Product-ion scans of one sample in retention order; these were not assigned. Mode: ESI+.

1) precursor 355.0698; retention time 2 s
{"mz_values": [73.0461, 91.0568, 114.0727, 152.0172, 268.9770, 285.0089, 286.9879, 303.0188, 304.9951, 355.0685],
 "intensity_values": [7, 100, 6, 5, 35, 92, 20, 47, 5, 84]}

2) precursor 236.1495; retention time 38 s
{"mz_values": [144.0644, 146.0800, 176.1073, 192.1008, 204.0870, 218.0803, 218.1183, 236.1468],
 "intensity_values": [3, 3, 5, 4, 4, 11, 12, 100]}

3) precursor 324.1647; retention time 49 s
{"mz_values": [118.0857, 130.0858, 144.1015, 146.0806, 160.0963, 274.1275, 288.1430, 292.1379, 306.1540, 324.1673],
 "intensity_values": [21, 23, 11, 32, 47, 13, 14, 31, 81, 100]}

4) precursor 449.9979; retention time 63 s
{"mz_values": [59.0600, 188.0698, 193.0556, 220.0431, 221.0498, 264.0324, 265.0395, 432.1404, 449.9980],
 "intensity_values": [19, 4, 4, 4, 57, 7, 100, 7, 23]}

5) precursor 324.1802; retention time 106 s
{"mz_values": [237.1087, 279.0992, 279.1335, 280.1168, 289.0806, 289.1166, 293.1114, 307.0915, 307.1281, 308.1115],
 "intensity_values": [14, 20, 26, 15, 14, 20, 18, 47, 100, 22]}

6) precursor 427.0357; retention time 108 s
{"mz_values": [257.0770, 269.1122, 271.1276, 285.1064, 299.1225, 300.1299, 363.1191, 391.1134, 409.1227, 427.0346],
 "intensity_values": [3, 67, 27, 5, 14, 4, 4, 4, 7, 100]}

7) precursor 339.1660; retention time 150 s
{"mz_values": [226.0815, 267.1806, 277.1656, 293.1137, 295.1762, 307.1287, 321.1079, 321.1474, 322.1288, 339.1625],
 "intensity_values": [12, 4, 7, 3, 3, 2, 9, 11, 2, 100]}

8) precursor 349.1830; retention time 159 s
{"mz_values": [287.1385, 289.1173, 303.1313, 305.1493, 321.1448, 331.0904, 331.1281, 331.1628, 332.1123, 349.1793],
 "intensity_values": [4, 3, 9, 3, 3, 5, 23, 4, 2, 100]}

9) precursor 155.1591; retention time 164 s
{"mz_values": [91.0537, 92.0599, 121.0975, 155.1585],
 "intensity_values": [16, 27, 73, 100]}

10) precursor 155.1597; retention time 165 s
{"mz_values": [91.0537, 92.0599, 121.0975, 155.1584],
 "intensity_values": [15, 26, 72, 100]}

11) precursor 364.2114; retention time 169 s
{"mz_values": [318.0980, 318.1355, 328.1188, 332.1835, 346.1278, 346.1664, 346.2022, 347.1231, 347.1605, 364.2113],
 "intensity_values": [1, 1, 1, 1, 2, 1, 1, 1, 1, 100]}

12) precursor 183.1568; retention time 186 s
{"mz_values": [155.0851, 165.1460, 183.1568],
 "intensity_values": [5, 100, 8]}

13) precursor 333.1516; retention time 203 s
{"mz_values": [316.1881, 333.1505],
 "intensity_values": [1, 100]}

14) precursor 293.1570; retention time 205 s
{"mz_values": [105.0330, 171.1203, 172.1237, 275.1463, 293.1564],
 "intensity_values": [4, 88, 6, 5, 100]}

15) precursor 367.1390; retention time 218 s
{"mz_values": [285.1109, 291.1339, 303.1202, 307.1263, 317.1123, 321.1396, 331.1206, 335.1215, 349.1346, 349.1743],
 "intensity_values": [23, 28, 38, 28, 89, 40, 28, 63, 100, 24]}

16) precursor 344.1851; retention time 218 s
{"mz_values": [148.1116, 158.0721, 159.0800, 160.0880, 200.9728, 204.0776, 216.9673, 238.9881, 284.9936, 344.1844],
 "intensity_values": [20, 12, 5, 2, 2, 8, 2, 3, 17, 100]}

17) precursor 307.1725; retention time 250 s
{"mz_values": [185.1358, 186.1391, 307.1722],
 "intensity_values": [100, 8, 82]}

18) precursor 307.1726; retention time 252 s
{"mz_values": [185.1359, 186.1392, 307.1724],
 "intensity_values": [100, 8, 72]}

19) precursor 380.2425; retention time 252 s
{"mz_values": [232.0786, 316.1534, 320.1473, 334.1625, 344.1472, 348.1773, 362.1203, 362.1572, 362.1945, 380.2416],
 "intensity_values": [3, 2, 2, 2, 2, 4, 3, 7, 2, 100]}

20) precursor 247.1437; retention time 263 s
{"mz_values": [174.0906, 174.1272, 187.1111, 202.1220, 204.1374, 212.1063, 218.1042, 229.1354, 230.1168, 247.1446],
 "intensity_values": [4, 3, 4, 100, 4, 10, 5, 6, 50, 100]}

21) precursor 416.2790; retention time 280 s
{"mz_values": [138.1268, 177.1505, 178.1582, 188.1428, 190.1582, 259.1319, 274.2153, 380.2568, 398.2672, 416.2802],
 "intensity_values": [5, 5, 3, 3, 21, 4, 43, 12, 95, 100]}

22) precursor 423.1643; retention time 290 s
{"mz_values": [299.1259, 341.1354, 341.1725, 359.1466, 361.1617, 377.1590, 387.1394, 405.1519, 405.2037, 423.1588],
 "intensity_values": [8, 8, 7, 13, 8, 12, 8, 14, 13, 100]}

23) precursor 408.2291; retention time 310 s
{"mz_values": [304.0348, 390.2185, 408.2244],
 "intensity_values": [5, 100, 66]}

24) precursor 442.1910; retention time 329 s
{"mz_values": [388.2020, 424.1781, 442.1875],
 "intensity_values": [10, 100, 19]}

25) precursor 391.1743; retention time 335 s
{"mz_values": [125.0954, 197.1160, 215.1265, 259.1525, 303.1803, 327.1565, 331.1520, 345.1675, 373.1610, 391.1700],
 "intensity_values": [7, 12, 80, 35, 12, 12, 9, 11, 15, 100]}

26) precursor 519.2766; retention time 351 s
{"mz_values": [109.0637, 121.0999, 153.0530, 173.0944, 177.0894, 189.0897, 229.1204, 457.2112, 473.2135, 501.2103],
 "intensity_values": [61, 54, 48, 61, 52, 52, 54, 57, 52, 100]}

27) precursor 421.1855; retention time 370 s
{"mz_values": [177.0903, 329.1736, 339.1578, 343.1525, 357.1682, 361.1635, 377.1931, 403.1702, 403.2181, 421.1805],
 "intensity_values": [5, 6, 5, 6, 7, 5, 6, 11, 6, 100]}

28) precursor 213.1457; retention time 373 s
{"mz_values": [157.1006, 171.0792, 171.1156, 185.0950, 185.1319, 195.1166, 213.1447],
 "intensity_values": [1, 1, 1, 2, 1, 1, 100]}

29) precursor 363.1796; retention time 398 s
{"mz_values": [257.1538, 281.1527, 285.1473, 299.1622, 303.1575, 317.1728, 327.1562, 331.1517, 345.1670, 363.1754],
 "intensity_values": [5, 5, 8, 9, 7, 12, 9, 6, 18, 100]}

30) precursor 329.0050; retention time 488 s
{"mz_values": [98.9836, 116.9943, 158.1169, 174.9916, 176.9883, 269.1521, 283.1684, 311.1638, 311.2007],
 "intensity_values": [100, 8, 5, 18, 8, 4, 6, 6, 4]}

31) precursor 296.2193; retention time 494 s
{"mz_values": [92.0252, 221.1163, 264.1912, 281.1304, 296.2181],
 "intensity_values": [1, 1, 2, 1, 100]}

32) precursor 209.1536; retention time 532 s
{"mz_values": [85.0279, 209.1527],
 "intensity_values": [1, 100]}

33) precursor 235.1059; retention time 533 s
{"mz_values": [111.0532, 151.0385, 152.0418, 235.1054],
 "intensity_values": [18, 47, 2, 100]}

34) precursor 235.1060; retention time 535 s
{"mz_values": [111.0531, 151.0384, 235.1053],
 "intensity_values": [16, 45, 100]}

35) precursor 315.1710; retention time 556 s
{"mz_values": [114.9609, 153.1019, 154.1081, 155.1118, 170.0852, 171.0888, 186.1644, 315.1703],
 "intensity_values": [4, 4, 50, 3, 89, 6, 4, 100]}

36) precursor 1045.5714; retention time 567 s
{"mz_values": [121.0312, 151.9125, 155.9707, 221.1392, 311.3834, 545.7274, 771.4169, 832.2084, 995.5316, 1013.5383],
 "intensity_values": [4, 4, 4, 4, 4, 4, 10, 4, 14, 100]}

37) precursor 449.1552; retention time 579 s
{"mz_values": [383.0942, 403.1215, 408.1252, 421.1325, 426.1377, 444.1483, 449.1495],
 "intensity_values": [5, 19, 14, 75, 100, 79, 14]}

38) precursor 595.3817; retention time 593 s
{"mz_values": [86.0961, 184.0725, 185.0760, 285.2425, 369.2962, 469.2764, 595.3788],
 "intensity_values": [1, 11, 2, 1, 1, 1, 100]}

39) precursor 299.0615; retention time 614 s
{"mz_values": [72.9874, 123.1163, 133.8825, 135.0794, 145.1005, 147.1164, 239.1410, 253.1932, 271.1681, 281.1880],
 "intensity_values": [52, 49, 70, 49, 50, 70, 100, 77, 66, 96]}

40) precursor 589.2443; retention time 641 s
{"mz_values": [485.2344, 529.2207, 530.2256, 531.2354, 589.2416],
 "intensity_values": [1, 11, 6, 1, 100]}

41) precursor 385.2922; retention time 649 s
{"mz_values": [384.0009, 384.1372, 384.3278, 385.0613, 385.1438, 385.2907],
 "intensity_values": [1, 2, 1, 7, 71, 100]}

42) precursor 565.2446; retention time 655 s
{"mz_values": [452.2154, 477.2590, 492.2117, 493.2577, 503.2419, 521.2523, 533.2527, 537.2742, 547.2594, 565.2485],
 "intensity_values": [3, 4, 8, 4, 38, 31, 40, 7, 2, 100]}

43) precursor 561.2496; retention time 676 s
{"mz_values": [502.2338, 561.2472],
 "intensity_values": [100, 28]}

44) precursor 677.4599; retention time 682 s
{"mz_values": [109.1013, 195.0992, 211.0951, 227.1275, 421.2155, 467.3699, 489.3510, 503.7479, 505.3497, 677.4515],
 "intensity_values": [7, 14, 19, 10, 44, 7, 45, 9, 45, 100]}

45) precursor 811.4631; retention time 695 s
{"mz_values": [270.9839, 285.2426, 301.2123, 325.2326, 329.0272, 375.2481, 555.2184, 583.2485, 585.4470, 811.4539],
 "intensity_values": [19, 13, 16, 25, 10, 33, 67, 68, 100, 81]}

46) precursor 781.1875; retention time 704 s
{"mz_values": [59.0606, 70.0215, 77.9036, 107.0383, 111.9385, 152.8373, 157.8698, 469.2767, 555.2104, 781.1840],
 "intensity_values": [2, 2, 2, 2, 2, 2, 2, 6, 4, 100]}

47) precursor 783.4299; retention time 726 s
{"mz_values": [270.9849, 273.1790, 329.0261, 555.2188, 556.2220, 783.4263],
 "intensity_values": [10, 9, 4, 100, 21, 46]}

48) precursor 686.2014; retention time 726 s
{"mz_values": [91.0568, 167.0547, 225.0421, 239.0942, 299.0601, 355.0685, 357.0667, 359.0269, 360.0276, 361.0248],
 "intensity_values": [43, 34, 29, 45, 22, 26, 28, 86, 50, 100]}

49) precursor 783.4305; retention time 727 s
{"mz_values": [270.9846, 273.1789, 329.0266, 555.2184, 556.2217, 783.4257],
 "intensity_values": [11, 9, 4, 100, 24, 47]}

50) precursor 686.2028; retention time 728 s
{"mz_values": [91.0569, 167.0544, 225.0422, 239.0937, 299.0612, 355.0678, 357.0672, 359.0273, 360.0279, 361.0247],
 "intensity_values": [50, 32, 28, 54, 30, 37, 33, 98, 54, 100]}

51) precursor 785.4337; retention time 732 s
{"mz_values": [192.0384, 270.9849, 272.9829, 273.1782, 274.1833, 555.2181, 556.2212, 557.2195, 785.4296],
 "intensity_values": [3, 7, 6, 12, 4, 14, 44, 100, 90]}

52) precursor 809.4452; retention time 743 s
{"mz_values": [270.9846, 273.1791, 288.9954, 299.1942, 329.0262, 555.2181, 556.2208, 581.2338, 582.2375, 809.4410],
 "intensity_values": [20, 7, 4, 10, 11, 100, 19, 65, 13, 71]}

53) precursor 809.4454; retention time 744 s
{"mz_values": [270.9847, 273.1790, 288.9952, 299.1938, 329.0262, 555.2183, 556.2222, 581.2339, 582.2363, 809.4410],
 "intensity_values": [15, 7, 4, 8, 9, 100, 18, 62, 12, 87]}

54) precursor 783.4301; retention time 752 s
{"mz_values": [270.9848, 273.1789, 329.0258, 555.2183, 556.2214, 783.4258],
 "intensity_values": [10, 9, 5, 100, 24, 46]}

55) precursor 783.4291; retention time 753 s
{"mz_values": [270.9850, 273.1790, 329.0263, 555.2186, 556.2217, 783.4261],
 "intensity_values": [10, 9, 4, 100, 22, 49]}

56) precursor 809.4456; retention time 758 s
{"mz_values": [270.9854, 273.1807, 286.2446, 299.1957, 329.0269, 553.1929, 555.2178, 581.2344, 583.2480, 809.4412],
 "intensity_values": [18, 8, 4, 7, 8, 4, 100, 64, 5, 87]}

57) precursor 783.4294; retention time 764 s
{"mz_values": [270.9851, 273.1793, 329.0267, 555.2189, 556.2223, 783.4268],
 "intensity_values": [11, 7, 4, 100, 19, 46]}

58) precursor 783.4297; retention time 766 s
{"mz_values": [270.9849, 273.1791, 329.0260, 555.2185, 556.2221, 783.4256],
 "intensity_values": [10, 9, 4, 100, 13, 49]}

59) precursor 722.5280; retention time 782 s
{"mz_values": [397.1535, 467.2325, 537.3104, 607.3893],
 "intensity_values": [3, 21, 100, 24]}

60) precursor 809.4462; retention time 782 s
{"mz_values": [270.9847, 273.1784, 299.1946, 329.0259, 555.2186, 581.2336, 583.2446, 809.4410],
 "intensity_values": [19, 10, 8, 12, 100, 88, 3, 79]}

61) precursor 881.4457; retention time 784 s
{"mz_values": [270.9848, 288.9955, 321.1786, 323.1940, 329.0267, 603.2183, 604.2218, 605.2336, 606.2375, 881.4409],
 "intensity_values": [28, 5, 14, 17, 17, 100, 22, 69, 17, 54]}

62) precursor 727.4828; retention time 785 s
{"mz_values": [727.4794, 727.5911, 727.6391],
 "intensity_values": [100, 3, 3]}

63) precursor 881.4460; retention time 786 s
{"mz_values": [270.9846, 288.9945, 321.1784, 323.1946, 329.0269, 603.2182, 604.2216, 605.2338, 606.2368, 881.4407],
 "intensity_values": [29, 5, 15, 16, 19, 100, 17, 70, 14, 58]}

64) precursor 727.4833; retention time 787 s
{"mz_values": [727.4797],
 "intensity_values": [100]}

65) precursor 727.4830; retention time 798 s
{"mz_values": [727.4798, 727.5900],
 "intensity_values": [100, 3]}

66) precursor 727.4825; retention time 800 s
{"mz_values": [727.4796],
 "intensity_values": [100]}

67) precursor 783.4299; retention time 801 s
{"mz_values": [270.9844, 273.1784, 329.0248, 555.2180, 557.4086, 783.4247],
 "intensity_values": [11, 8, 6, 100, 3, 42]}

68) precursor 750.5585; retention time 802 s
{"mz_values": [71.0843, 85.0995, 327.0764, 453.2174, 579.3574, 705.4978],
 "intensity_values": [5, 4, 18, 61, 100, 58]}

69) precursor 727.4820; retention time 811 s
{"mz_values": [727.4792, 727.5912, 727.6389],
 "intensity_values": [100, 3, 3]}

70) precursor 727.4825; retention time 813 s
{"mz_values": [727.4786],
 "intensity_values": [100]}

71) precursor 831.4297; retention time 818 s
{"mz_values": [270.9846, 273.1798, 288.9938, 321.1781, 329.0264, 555.2181, 556.2219, 603.2179, 604.2214, 831.4250],
 "intensity_values": [20, 8, 4, 11, 12, 100, 8, 63, 5, 70]}

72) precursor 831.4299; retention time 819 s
{"mz_values": [270.9846, 273.1793, 288.9951, 321.1790, 329.0263, 555.2186, 556.2218, 603.2182, 604.2225, 831.4262],
 "intensity_values": [25, 10, 5, 15, 15, 100, 19, 62, 15, 62]}

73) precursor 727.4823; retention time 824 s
{"mz_values": [641.3666, 727.4791],
 "intensity_values": [1, 100]}

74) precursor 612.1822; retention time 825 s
{"mz_values": [91.0567, 167.0545, 239.0938, 241.0908, 299.0605, 301.0573, 355.0680, 356.0687, 357.0661, 420.9924],
 "intensity_values": [35, 24, 50, 25, 30, 32, 54, 34, 100, 21]}

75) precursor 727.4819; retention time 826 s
{"mz_values": [727.4792],
 "intensity_values": [100]}

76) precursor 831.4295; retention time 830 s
{"mz_values": [270.9847, 273.1789, 288.9952, 321.1785, 329.0260, 555.2177, 556.2209, 603.2177, 604.2202, 831.4250],
 "intensity_values": [24, 11, 5, 13, 15, 100, 15, 74, 15, 67]}

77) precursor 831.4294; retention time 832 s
{"mz_values": [270.9837, 273.1769, 288.9952, 321.1779, 329.0250, 555.2161, 556.2217, 603.2163, 604.2245, 831.4229],
 "intensity_values": [26, 10, 4, 12, 12, 100, 8, 69, 5, 66]}

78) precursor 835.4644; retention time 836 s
{"mz_values": [198.9731, 270.9844, 283.0161, 285.2409, 325.2093, 325.2328, 399.2487, 555.2211, 581.2291, 609.4456],
 "intensity_values": [8, 10, 11, 30, 13, 13, 30, 15, 14, 100]}

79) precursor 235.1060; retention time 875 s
{"mz_values": [111.0529, 151.0382, 175.0755, 175.1125, 179.1070, 189.0910, 189.1277, 217.0856, 217.1222, 235.1068],
 "intensity_values": [16, 47, 3, 3, 3, 2, 3, 2, 3, 100]}

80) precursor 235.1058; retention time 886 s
{"mz_values": [111.0529, 151.0381, 175.0751, 175.1107, 179.1053, 189.0895, 189.1254, 217.0845, 217.1208, 235.1043],
 "intensity_values": [16, 49, 4, 4, 3, 2, 3, 3, 5, 100]}

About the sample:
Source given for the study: environmental samples
Acquired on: LTQ Orbitrap Elite
Sample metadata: latitude and longitude as deposited: 32.58 N, 117.13 W; site: Imperial Beach; setting: surf zone; method: LC-MS/MS positive mode, LTQ Orbitrap Elite; extract: PPL solid-phase extraction; material: seawater or river water
Dataset: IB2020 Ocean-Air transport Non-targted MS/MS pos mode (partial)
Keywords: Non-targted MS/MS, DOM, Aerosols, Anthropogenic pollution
